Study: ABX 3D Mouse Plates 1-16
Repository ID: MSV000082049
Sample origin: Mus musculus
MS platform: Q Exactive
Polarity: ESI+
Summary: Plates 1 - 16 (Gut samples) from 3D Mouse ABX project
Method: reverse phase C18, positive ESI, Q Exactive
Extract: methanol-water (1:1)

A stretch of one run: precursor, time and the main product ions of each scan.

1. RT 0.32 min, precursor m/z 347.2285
70.0655 | 152 / 72.0811 | 304
84.0445 | 134 / 84.0810 | 979
86.0966 | 284 / 101.0709 | 83
129.1024 | 955 / 130.0865 | 707
136.0620 | 761 / 147.0769 | 106
147.1130 | 1000 / 173.0931 | 84
173.1287 | 895 / 175.1191 | 153
201.0872 | 98 / 201.1237 | 131
248.1597 | 92 / 347.2336 | 527

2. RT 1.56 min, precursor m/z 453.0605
72.0812 | 42 / 86.0966 | 31
120.0812 | 160 / 162.0552 | 169
220.0294 | 51 / 238.0399 | 177
246.0069 | 37 / 256.0490 | 102
264.0180 | 1000 / 282.0288 | 952
453.0607 | 284

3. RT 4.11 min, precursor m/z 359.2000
58.9130 | 42 / 69.9958 | 47
82.0504 | 49 / 157.8829 | 55
173.1324 | 52 / 177.0885 | 1000
207.0995 | 354 / 260.7642 | 46
263.9398 | 50 / 278.0377 | 48
341.1925 | 60 / 359.2031 | 101

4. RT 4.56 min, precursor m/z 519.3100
84.0813 | 39 / 86.0968 | 66
140.0683 | 62 / 148.0043 | 237
315.0502 | 43 / 331.8031 | 43
444.1826 | 49 / 447.2927 | 1000
448.2923 | 64 / 519.3116 | 962

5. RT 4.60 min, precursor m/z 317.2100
67.0546 | 307 / 93.0697 | 173
105.0702 | 303 / 117.0696 | 305
119.0855 | 180 / 131.0854 | 145
133.0651 | 185 / 155.0856 | 161
169.1013 | 392 / 171.1163 | 126
201.0919 | 129 / 209.1323 | 446
215.1427 | 179 / 239.1792 | 143
253.1954 | 182 / 263.1795 | 133
271.2070 | 187 / 299.2004 | 1000

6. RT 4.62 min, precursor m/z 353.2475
95.0857 | 128 / 143.0857 | 179
145.1013 | 122 / 157.1010 | 132
197.1327 | 141 / 209.1330 | 124
225.1634 | 187 / 235.1483 | 486
243.1381 | 312 / 245.1530 | 142
253.1593 | 371 / 271.1694 | 520
285.1857 | 156 / 297.1839 | 177
307.2419 | 250 / 317.2258 | 254
335.2370 | 503 / 353.2503 | 1000

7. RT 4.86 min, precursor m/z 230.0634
66.9245 | 6 / 84.9599 | 126
102.9700 | 22 / 110.8469 | 6
120.9807 | 7 / 145.0647 | 13
161.0423 | 36 / 164.9158 | 7
174.9003 | 29 / 189.0369 | 97
192.9110 | 128 / 210.9218 | 72
215.0403 | 9 / 220.9064 | 12
230.0639 | 1000

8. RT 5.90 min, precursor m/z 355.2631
55.0547 | 157 / 67.0545 | 161
69.0704 | 219 / 81.0701 | 273
83.0859 | 231 / 93.0700 | 180
95.0857 | 312 / 97.1013 | 128
105.0701 | 128 / 107.0859 | 201
109.1013 | 162 / 121.1012 | 119
133.1014 | 136 / 147.1167 | 161
159.1169 | 136 / 185.1326 | 108
213.1642 | 141 / 355.2607 | 1000

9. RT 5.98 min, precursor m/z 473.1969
136.9310 | 45 / 153.9450 | 30
154.9415 | 256 / 172.9526 | 453
190.9631 | 58 / 192.9575 | 46
210.9683 | 266 / 228.9793 | 272
246.9888 | 31 / 274.2548 | 32
292.1587 | 33 / 319.1949 | 347
337.2062 | 365 / 369.3218 | 33
432.1598 | 32 / 455.1871 | 324
459.5504 | 35 / 473.1988 | 1000

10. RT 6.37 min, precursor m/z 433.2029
136.9313 | 92 / 154.9421 | 324
172.9525 | 854 / 190.9632 | 262
192.9578 | 88 / 210.9682 | 162
228.9782 | 86 / 405.1634 | 26
415.1919 | 144 / 433.2031 | 1000

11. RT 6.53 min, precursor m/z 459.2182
136.9316 | 139 / 154.9415 | 293
172.9526 | 935 / 190.9630 | 251
195.9677 | 30 / 198.9681 | 32
210.9682 | 139 / 228.9786 | 50
441.2060 | 344 / 459.2187 | 1000

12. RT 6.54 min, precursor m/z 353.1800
81.0701 | 42 / 95.0854 | 38
205.8689 | 35 / 255.0708 | 35
333.1519 | 151 / 335.1667 | 1000
336.1711 | 66 / 353.1778 | 395

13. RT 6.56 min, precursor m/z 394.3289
93.8802 | 19 / 173.2113 | 21
294.1255 | 19 / 303.2143 | 23
335.1672 | 85 / 353.1794 | 33
394.3295 | 1000

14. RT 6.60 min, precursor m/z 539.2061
59.0498 | 83 / 95.0859 | 67
184.0719 | 67 / 188.9253 | 267
214.9404 | 118 / 226.9407 | 830
243.9438 | 125 / 244.9510 | 1000
252.9562 | 76 / 281.9608 | 75
282.9663 | 67 / 300.9766 | 362
313.2733 | 344 / 318.9866 | 89
465.1712 | 136 / 473.1695 | 63
518.3615 | 78 / 539.2142 | 70

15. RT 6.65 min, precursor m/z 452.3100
69.0705 | 35 / 84.0808 | 161
115.0368 | 73 / 155.0109 | 41
155.0948 | 39 / 280.3002 | 1000
281.3013 | 50 / 285.1995 | 37
298.3113 | 397 / 434.3043 | 173
452.3135 | 63

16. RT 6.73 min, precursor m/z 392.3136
54.9398 | 45 / 86.0958 | 66
123.0446 | 91 / 139.1160 | 57
169.0259 | 118 / 169.9840 | 63
177.8814 | 60 / 183.8860 | 70
198.9679 | 123 / 351.1617 | 101
362.2601 | 76 / 371.2645 | 104
375.2559 | 79 / 382.0194 | 71
392.3138 | 1000

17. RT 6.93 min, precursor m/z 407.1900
281.0989 | 47 / 329.1191 | 73
331.1367 | 112 / 333.1513 | 1000
334.1544 | 109

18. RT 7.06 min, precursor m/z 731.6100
86.0967 | 161 / 131.0292 | 31
184.0736 | 1000 / 311.1906 | 119
512.0677 | 34 / 525.6510 | 33
614.7545 | 31

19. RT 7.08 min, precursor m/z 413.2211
293.1786 | 301 / 311.1891 | 1000
312.1919 | 61 / 329.2000 | 131
367.2159 | 116

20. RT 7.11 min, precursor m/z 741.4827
226.2277 | 36 / 293.1787 | 401
311.1890 | 1000 / 312.1941 | 46
329.2010 | 77 / 367.2164 | 274
413.2216 | 181

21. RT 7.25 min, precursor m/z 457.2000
72.9376 | 111 / 90.9479 | 159
134.9892 | 120 / 138.9842 | 103
149.0051 | 139 / 150.9842 | 116
165.0001 | 283 / 165.9717 | 153
166.9798 | 128 / 175.0203 | 122
192.9945 | 114 / 199.0209 | 105
213.0393 | 114 / 227.0535 | 116
321.2769 | 101 / 383.1675 | 1000
384.1715 | 139 / 457.2052 | 120

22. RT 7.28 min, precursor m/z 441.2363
56.9653 | 80 / 115.9777 | 33
134.8419 | 33 / 185.1613 | 33
278.0529 | 48 / 320.1973 | 284
321.1965 | 51 / 338.2091 | 203
367.1953 | 1000 / 368.1969 | 136

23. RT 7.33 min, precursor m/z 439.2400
319.1947 | 932 / 320.1982 | 94
337.2053 | 1000 / 338.2090 | 84
360.2214 | 47 / 393.2323 | 103

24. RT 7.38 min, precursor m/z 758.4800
68.9322 | 32 / 86.0967 | 62
106.8485 | 38 / 118.1582 | 36
184.0735 | 608 / 189.1431 | 46
204.0078 | 37 / 330.1660 | 188
331.1723 | 1000 / 331.2117 | 37
332.1759 | 51 / 334.9858 | 35
404.2005 | 272

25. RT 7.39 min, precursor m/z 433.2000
72.9374 | 43 / 91.9316 | 48
95.0860 | 55 / 112.9999 | 560
123.0767 | 39 / 130.9509 | 42
164.9996 | 58 / 169.0264 | 1000
175.1978 | 49 / 335.1687 | 53
357.1501 | 67 / 358.4188 | 51
359.1674 | 732 / 360.1732 | 74
415.1932 | 46

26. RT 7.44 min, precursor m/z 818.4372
62.9821 | 164 / 88.9976 | 190
323.1945 | 38 / 325.2117 | 1000
326.2169 | 94 / 428.1606 | 115
818.4354 | 45

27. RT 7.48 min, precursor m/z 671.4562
317.1791 | 1000 / 318.1826 | 86
319.1945 | 270 / 335.1902 | 207
337.2049 | 283 / 393.2317 | 68

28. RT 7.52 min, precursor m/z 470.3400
213.0894 | 19 / 321.2768 | 590
322.2805 | 47 / 470.3374 | 1000

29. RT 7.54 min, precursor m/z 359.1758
74.9106 | 50 / 151.9403 | 53
311.8794 | 52 / 317.1791 | 1000
318.1842 | 113 / 335.1899 | 237
336.1939 | 63

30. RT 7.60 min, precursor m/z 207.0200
115.9643 | 1000 / 116.9721 | 60
133.9749 | 345 / 148.0872 | 48
165.1142 | 45 / 165.9919 | 68
184.0015 | 122

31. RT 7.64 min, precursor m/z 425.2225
55.9349 | 157 / 72.9375 | 154
90.9478 | 167 / 113.9764 | 67
129.9717 | 139 / 146.9743 | 65
151.0758 | 53 / 151.9769 | 198
159.9817 | 60 / 184.9516 | 162
185.9981 | 73 / 186.9476 | 1000
188.0143 | 58 / 204.9588 | 119
226.0651 | 52 / 310.1595 | 189
329.1772 | 358 / 347.1885 | 151

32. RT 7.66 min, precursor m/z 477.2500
71.0861 | 74 / 86.0966 | 50
146.9739 | 235 / 155.0112 | 116
164.9850 | 917 / 168.1514 | 48
191.0011 | 68 / 200.9841 | 58
203.0007 | 77 / 221.0101 | 80
269.8581 | 53 / 313.2746 | 67
320.8239 | 52 / 327.1648 | 60
329.1782 | 464 / 347.1879 | 95
403.2152 | 1000 / 404.2152 | 69

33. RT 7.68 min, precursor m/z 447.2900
90.9770 | 39 / 98.9843 | 365
155.0107 | 934 / 168.9580 | 110
183.0421 | 1000 / 184.0741 | 169
186.9682 | 402 / 204.9787 | 142
433.2040 | 46

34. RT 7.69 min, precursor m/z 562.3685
55.9350 | 309 / 72.9375 | 170
90.9478 | 282 / 129.9719 | 157
131.9872 | 189 / 151.9767 | 228
173.9978 | 145 / 228.0463 | 167
238.0657 | 226 / 251.0735 | 192
252.0811 | 329 / 255.0681 | 163
256.0764 | 317 / 269.0847 | 162
270.0900 | 133 / 306.1272 | 344
308.1434 | 1000 / 326.1548 | 142

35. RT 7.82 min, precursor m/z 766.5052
55.9351 | 46 / 69.0704 | 50
81.0702 | 37 / 90.9478 | 46
184.0736 | 100 / 238.0652 | 127
252.0811 | 147 / 256.0761 | 139
270.0918 | 96 / 334.1584 | 174
335.1665 | 119 / 336.1748 | 1000
337.1819 | 417 / 339.2903 | 519
354.1863 | 112 / 355.1956 | 297
410.2119 | 258 / 411.2195 | 103

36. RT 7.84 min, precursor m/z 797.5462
184.0742 | 47 / 321.2099 | 469
339.2212 | 1000 / 395.2467 | 284
441.2526 | 124 / 538.3184 | 32
680.2416 | 30

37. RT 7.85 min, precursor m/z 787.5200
64.9137 | 41 / 86.0966 | 213
124.9997 | 77 / 184.0737 | 1000
203.8901 | 52 / 228.1082 | 52
321.2108 | 248 / 339.2224 | 567
395.2462 | 87 / 409.2381 | 49

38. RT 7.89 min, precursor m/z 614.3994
55.9349 | 112 / 72.9376 | 36
90.9478 | 46 / 131.9862 | 53
151.9772 | 37 / 159.9827 | 33
165.9713 | 36 / 237.0580 | 35
238.0656 | 38 / 256.0762 | 38
275.0738 | 109 / 277.0879 | 183
278.0960 | 117 / 291.1052 | 42
295.0986 | 58 / 332.1430 | 175
334.1590 | 1000 / 335.1647 | 110

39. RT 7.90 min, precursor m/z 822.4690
62.9822 | 83 / 88.9975 | 229
327.2274 | 1000 / 328.2314 | 81
430.1765 | 220 / 431.1800 | 47
822.4758 | 106

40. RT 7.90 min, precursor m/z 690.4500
90.9481 | 63 / 129.9712 | 69
184.0735 | 463 / 227.9116 | 57
238.0658 | 98 / 252.0807 | 59
255.0679 | 61 / 256.0775 | 97
333.1516 | 68 / 334.1675 | 454
335.1652 | 386 / 336.1750 | 1000
337.1822 | 427 / 354.1950 | 209
355.1933 | 290 / 410.2158 | 189
411.2206 | 88 / 580.9250 | 58

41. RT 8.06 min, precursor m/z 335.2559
94.8638 | 32 / 184.0742 | 37
201.1859 | 31 / 225.2213 | 28
240.1711 | 30 / 295.0655 | 31
333.1530 | 43 / 335.2560 | 1000

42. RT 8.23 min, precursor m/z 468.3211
55.0377 | 30 / 65.9507 | 29
71.1016 | 35 / 72.0190 | 37
86.0619 | 33 / 106.0316 | 34
114.1469 | 32 / 154.0361 | 38
164.8341 | 34 / 173.0560 | 37
184.0733 | 427 / 284.8523 | 34
319.2613 | 202 / 339.1977 | 42
468.3218 | 1000

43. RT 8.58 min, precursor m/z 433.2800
57.8936 | 23 / 69.8926 | 25
188.1072 | 137 / 202.1227 | 34
203.1172 | 194 / 214.1230 | 111
216.1404 | 616 / 217.1436 | 47
220.7471 | 27 / 231.1492 | 374
258.1871 | 36 / 349.1930 | 60
375.2068 | 259 / 376.2119 | 32
377.2241 | 234 / 416.2569 | 43
433.2855 | 1000

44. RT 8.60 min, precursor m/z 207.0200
115.9642 | 1000 / 116.9725 | 53
133.9748 | 347 / 156.9909 | 40
165.1138 | 36 / 165.9913 | 55
184.0018 | 102

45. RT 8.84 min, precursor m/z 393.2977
99.0862 | 51 / 110.9480 | 44
125.9642 | 326 / 126.9644 | 62
131.8869 | 46 / 143.9750 | 196
184.0735 | 322 / 194.0392 | 55
222.0652 | 51 / 264.2675 | 105
272.1606 | 50 / 331.1749 | 71
333.1890 | 86 / 334.1894 | 95
349.1826 | 115 / 351.1982 | 323
352.2008 | 373 / 393.2984 | 1000

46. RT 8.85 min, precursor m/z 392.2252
66.0837 | 31 / 68.9431 | 118
69.0701 | 40 / 89.0863 | 31
102.9482 | 111 / 125.9642 | 420
143.9752 | 128 / 158.9748 | 31
175.0088 | 31 / 184.0735 | 192
264.2681 | 59 / 327.1417 | 74
331.1724 | 292 / 333.1871 | 379
349.1837 | 56 / 351.1991 | 1000
352.2015 | 156 / 363.1621 | 167

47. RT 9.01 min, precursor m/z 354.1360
57.0703 | 49 / 71.0859 | 47
72.9376 | 53 / 113.9640 | 214
114.9387 | 46 / 131.9744 | 55
156.9951 | 641 / 175.0051 | 539
184.0737 | 77 / 185.1497 | 45
218.9952 | 1000 / 237.0060 | 190
242.0104 | 71 / 250.0037 | 53
308.8994 | 54 / 331.1237 | 107

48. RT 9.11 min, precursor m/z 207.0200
115.9642 | 1000 / 116.9723 | 62
133.9748 | 395 / 156.9907 | 38
165.1140 | 55 / 165.9912 | 62
184.0018 | 117

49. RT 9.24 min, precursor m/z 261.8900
58.0658 | 1000

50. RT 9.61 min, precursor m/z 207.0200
115.9642 | 1000 / 116.9719 | 44
133.9748 | 356 / 148.0874 | 33
165.1135 | 47 / 165.9911 | 49
184.0020 | 133

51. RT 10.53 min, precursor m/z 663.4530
57.0704 | 347 / 187.9990 | 78
327.0788 | 480 / 345.2970 | 74
383.1409 | 539 / 439.2031 | 656
495.2656 | 1000 / 551.3295 | 338
663.4565 | 117
